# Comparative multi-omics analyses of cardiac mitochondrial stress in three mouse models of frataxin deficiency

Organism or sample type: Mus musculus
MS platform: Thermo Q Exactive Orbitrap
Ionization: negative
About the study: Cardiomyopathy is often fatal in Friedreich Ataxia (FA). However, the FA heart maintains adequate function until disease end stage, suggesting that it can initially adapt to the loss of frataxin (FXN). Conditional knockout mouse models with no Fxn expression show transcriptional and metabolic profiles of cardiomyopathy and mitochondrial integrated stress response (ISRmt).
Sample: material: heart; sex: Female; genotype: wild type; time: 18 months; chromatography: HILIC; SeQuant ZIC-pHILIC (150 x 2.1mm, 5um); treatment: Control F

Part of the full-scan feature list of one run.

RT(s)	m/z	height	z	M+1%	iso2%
432	346.056	1.7e4	-	-	-
433	318.028	4.7e4	-	-	-
433	154.026	4.5e4	-	-	-
433	219.101	4.2e4	-	-	-
433	376.092	4.2e4	-	-	-
433	384.152	2.6e4	-	-	-
433	130.060	2.2e4	-	-	-
433	193.035	1.9e4	-	-	-
433	167.071	1.6e4	-	-	-
433	327.029	1.6e4	-	-	-
434	330.069	1.5e5	-	-	-
434	300.106	1.2e5	-	-	-
434	425.062	1.2e5	1	20	-
434	557.135	1.1e5	1	27	-
434	268.070	9.1e4	-	-	-
434	305.047	7.1e4	-	-	-
434	146.082	6.6e4	-	-	-
434	303.081	5.9e4	-	-	-
434	352.051	5.0e4	-	-	-
434	409.085	4.0e4	-	-	-
434	633.121	3.7e4	-	-	-
434	409.146	3.5e4	-	-	-
434	276.062	3.1e4	-	-	-
434	176.056	2.8e4	-	-	-
434	269.248	2.4e4	-	-	-
434	571.130	2.3e4	-	-	-
434	584.151	2.2e4	-	-	-
434	125.044	2.0e4	-	-	-
434	249.149	1.9e4	-	-	-
434	197.045	1.8e4	-	-	-
434	316.071	1.7e4	-	-	-
434	195.077	1.5e4	-	-	-
436	508.165	5.7e4	-	-	-
436	431.079	5.2e4	-	-	-
436	325.032	4.6e4	-	-	-
436	507.065	3.6e4	-	-	-
436	365.050	2.5e4	-	-	-
437	335.061	2.1e4	-	-	-
437	189.004	2.1e4	-	-	-
437	192.103	1.8e4	-	-	-
438	124.007	6.5e4	-	-	-
438	514.215	3.9e4	-	-	-
438	145.041	2.4e4	-	-	-
438	304.053	2.3e4	-	-	-
438	281.248	1.9e4	-	-	-
439	302.065	1.5e5	-	-	-
439	150.001	6.6e4	-	-	-
439	304.062	5.7e4	-	-	-
439	125.900	4.4e4	-	-	-
439	351.035	3.2e4	-	-	-
439	183.066	2.9e4	-	-	-
439	177.048	2.6e4	-	-	-
439	107.025	2.0e4	-	-	-
439	195.066	1.7e4	-	-	-
441	176.046	6.9e4	-	-	-
441	246.134	4.0e4	-	-	-
441	204.030	2.5e4	-	-	-
441	292.140	2.3e4	-	-	-
441	106.041	1.8e4	-	-	-
442	202.145	3.1e4	-	-	-
442	206.046	1.6e4	-	-	-
442	183.041	1.6e4	-	-	-
442	132.057	1.5e4	-	-	-
443	84.951	1.1e5	-	-	-
443	256.970	6.2e4	-	-	-
443	219.014	4.6e4	-	-	-
443	288.076	3.3e4	-	-	-
443	388.159	2.1e4	-	-	-
443	272.099	1.9e4	-	-	-
443	97.041	1.6e4	-	-	-
444	177.088	7.9e4	-	-	-
444	276.978	6.8e4	-	-	-
444	130.042	5.6e4	-	-	-
444	147.066	3.1e4	-	-	-
444	188.897	2.9e4	-	-	-
444	273.997	2.4e4	-	-	-
444	131.084	2.3e4	-	-	-
446	131.054	2.0e4	-	-	-
447	149.988	5.2e4	-	-	-
447	169.929	4.3e4	-	-	-
447	149.989	4.2e4	-	-	-
447	109.001	2.5e4	-	-	-
447	141.011	1.7e4	-	-	-
447	118.030	1.6e4	-	-	-
448	167.932	1.2e5	-	-	-
448	140.913	1.7e4	-	-	-
448	152.071	1.7e4	-	-	-
449	330.999	2.0e4	-	-	-
449	177.034	1.9e4	-	-	-
449	211.097	1.6e4	-	-	-
451	359.014	5.6e4	-	-	-
451	256.996	2.7e4	-	-	-
451	258.967	2.3e4	-	-	-
451	202.029	2.3e4	-	-	-
451	301.980	2.2e4	-	-	-
451	164.957	1.5e4	-	-	-
452	132.982	4.5e4	-	-	-
452	130.042	4.2e4	-	-	-
452	144.981	1.9e4	-	-	-
452	356.965	1.8e4	-	-	-
